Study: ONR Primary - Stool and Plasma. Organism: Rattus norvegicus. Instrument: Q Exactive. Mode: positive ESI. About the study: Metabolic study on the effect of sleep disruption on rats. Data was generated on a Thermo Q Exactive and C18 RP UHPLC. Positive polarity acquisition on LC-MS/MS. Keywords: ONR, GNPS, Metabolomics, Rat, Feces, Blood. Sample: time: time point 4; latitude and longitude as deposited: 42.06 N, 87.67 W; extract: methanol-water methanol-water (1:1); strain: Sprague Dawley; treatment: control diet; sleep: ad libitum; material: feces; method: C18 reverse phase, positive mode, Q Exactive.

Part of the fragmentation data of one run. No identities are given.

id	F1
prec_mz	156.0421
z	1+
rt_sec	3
m/e	height
72.9378	27
74.0971	17
90.9482	8
105.0540	2
108.9588	3
113.9640	39
115.9642	4
130.0632	11
131.9743	25
132.9588	2
156.0422	100

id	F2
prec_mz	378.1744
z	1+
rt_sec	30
m/e	height
59.9433	5
72.0813	6
84.0810	7
86.0971	11
110.0718	7
129.1021	11
140.0680	10
360.1619	9
378.1750	100

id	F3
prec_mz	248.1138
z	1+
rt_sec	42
m/e	height
70.0659	9
84.0816	10
86.0973	6
90.0788	5
103.1135	5
104.0530	10
106.0818	4
115.8485	5
180.0321	5
202.0736	5
226.7478	5
229.8218	5
230.1039	16
248.1141	100

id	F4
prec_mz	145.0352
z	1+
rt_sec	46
m/e	height
72.0814	10
84.9603	10
86.0971	4
97.0083	9
112.1123	3
121.9665	3
122.0195	100
145.0350	3

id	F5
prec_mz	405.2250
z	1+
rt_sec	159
m/e	height
70.0658	7
72.0814	5
84.0813	8
86.0970	15
109.1287	4
129.1023	7
162.2070	4
212.9281	4
387.2152	11
405.2257	100

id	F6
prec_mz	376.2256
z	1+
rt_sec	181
m/e	height
56.0503	8
70.0659	23
86.0971	55
104.0532	30
169.1335	27
172.1155	54
217.1369	100
245.1323	18
254.8482	7
263.1392	13
316.3740	6

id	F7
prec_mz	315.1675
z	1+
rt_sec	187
m/e	height
63.9367	6
86.0969	9
105.0700	10
131.0858	7
146.1462	8
148.0735	8
157.1013	8
214.1307	8
238.0172	6
297.1862	15
315.1659	100

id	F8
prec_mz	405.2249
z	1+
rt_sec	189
m/e	height
70.0658	6
86.0968	8
93.0708	5
115.0510	6
160.1169	5
168.0559	5
187.0869	9
246.1255	5
387.2148	10
405.2252	100

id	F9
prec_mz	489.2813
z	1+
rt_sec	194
m/e	height
70.0659	100
72.0813	37
86.0971	73
100.8577	34
106.1207	40
263.1387	74
306.3030	35
331.1943	40

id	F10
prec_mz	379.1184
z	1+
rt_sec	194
m/e	height
72.0815	10
86.0973	4
120.0811	25
121.0840	4
127.8893	3
158.0383	3
163.0751	6
219.1500	10
299.1305	3
379.1191	100

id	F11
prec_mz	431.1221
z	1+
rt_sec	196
m/e	height
64.9919	3
69.8972	3
70.0659	4
86.0970	10
120.0817	5
224.0658	100
225.0698	5
265.7527	5
349.1508	34

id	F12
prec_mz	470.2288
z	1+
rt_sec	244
m/e	height
50.9058	6
51.9283	5
57.0687	6
65.0823	6
101.9452	6
109.1018	8
191.1422	8
205.8966	8
345.1447	100
346.1512	16
431.7704	8

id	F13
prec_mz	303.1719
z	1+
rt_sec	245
m/e	height
81.0706	2
93.0703	3
95.0861	4
96.9344	2
124.0759	21
136.1127	3
138.0915	4
146.0689	2
150.9218	2
180.1020	100
181.1054	5
187.1129	2
258.9079	2
303.1682	12

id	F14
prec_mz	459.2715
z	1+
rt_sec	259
m/e	height
69.0708	5
81.0706	9
93.0702	8
95.0860	11
105.0702	7
107.0865	7
109.1017	13
112.8444	5
113.0958	5
119.0861	7
125.0962	6
133.1017	5
145.1011	8
145.1209	5
147.0806	6
147.1161	5
149.1327	6
159.1169	7
161.0966	6
171.1171	6
185.1324	6
187.1130	5
329.1710	6
418.4414	5
429.7930	5
441.2559	9
441.3518	8
459.2682	100

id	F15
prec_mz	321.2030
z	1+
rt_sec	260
m/e	height
69.0702	6
70.0952	5
103.9374	6
126.0910	7
185.1326	8
196.1340	9
198.0060	7
285.8960	8
321.2021	100

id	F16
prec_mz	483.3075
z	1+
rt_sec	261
m/e	height
90.0789	91
206.9850	100

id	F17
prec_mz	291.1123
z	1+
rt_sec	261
m/e	height
289.0971	100
291.1127	81

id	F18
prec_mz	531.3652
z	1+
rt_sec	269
m/e	height
84.0815	5
98.9858	5
363.2512	9
531.3690	100

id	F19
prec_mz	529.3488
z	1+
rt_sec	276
m/e	height
65.0779	47
89.9289	74
361.2336	100
368.9315	65
445.2902	65
463.0901	81

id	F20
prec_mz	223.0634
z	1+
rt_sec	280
m/e	height
56.9655	7
69.0704	3
73.0473	3
91.0578	10
93.0708	3
95.0860	4
162.0915	5
207.0323	7
209.0112	7
214.1115	6
223.0636	100

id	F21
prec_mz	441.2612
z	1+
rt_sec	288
m/e	height
54.0716	6
59.0710	5
69.0705	10
81.0706	7
93.0704	8
95.0860	13
105.0704	5
109.1017	14
121.1014	9
130.9148	6
132.1342	6
145.1013	9
147.1165	8
159.1167	11
395.2928	8
441.2572	100

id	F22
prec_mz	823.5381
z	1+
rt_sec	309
m/e	height
62.9996	5
76.9063	6
81.0707	11
128.0313	6
347.8325	7
431.2458	49
449.2576	100
450.2629	9
638.1982	7
724.5862	7

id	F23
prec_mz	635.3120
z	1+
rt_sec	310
m/e	height
180.1019	7
224.0596	20
242.0700	9
254.0699	6
331.1322	13
343.1379	5
349.1436	100
350.1467	6
361.1425	4
367.1545	42
368.1580	3
372.1588	4
385.1430	7
456.2177	11
510.2284	13
511.2322	2

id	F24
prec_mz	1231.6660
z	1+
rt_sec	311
m/e	height
189.0486	6
224.0593	7
349.1431	100
367.1544	42
456.2155	9
510.2277	11
861.2315	7
1055.2179	8

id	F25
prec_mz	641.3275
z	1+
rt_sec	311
m/e	height
212.0658	37
224.0659	100
225.0694	3
315.1676	17
337.1498	58
338.1534	4
349.1510	8
355.1608	2
641.3338	2

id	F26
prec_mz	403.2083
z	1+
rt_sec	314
m/e	height
50.9880	6
68.9531	6
72.9475	6
81.0706	14
95.0862	16
99.9631	8
107.0863	11
109.1014	10
110.9992	6
119.0858	9
147.1169	15
159.1168	12
161.1318	12
199.9228	8
225.1624	8
321.2307	8
353.4243	9
385.3120	8
403.2042	100

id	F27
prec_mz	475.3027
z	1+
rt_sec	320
m/e	height
82.9455	13
309.6917	5
376.2269	6
447.2407	15
475.2957	100

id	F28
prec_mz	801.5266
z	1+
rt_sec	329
m/e	height
411.2503	100
412.2554	26
413.2657	86
414.2693	9
574.6650	2

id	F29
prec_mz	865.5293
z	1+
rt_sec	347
m/e	height
80.9484	100
82.9455	14
212.9167	4
299.8225	3
329.4032	4
437.2628	19
472.2254	4
473.2391	31
473.3200	4
474.2453	5
534.0865	3
613.6921	3

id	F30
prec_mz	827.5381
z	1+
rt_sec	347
m/e	height
56.0283	2
62.9828	2
81.0145	2
146.1156	2
417.2379	4
435.2476	100
436.2531	17
437.2643	16
479.0387	3
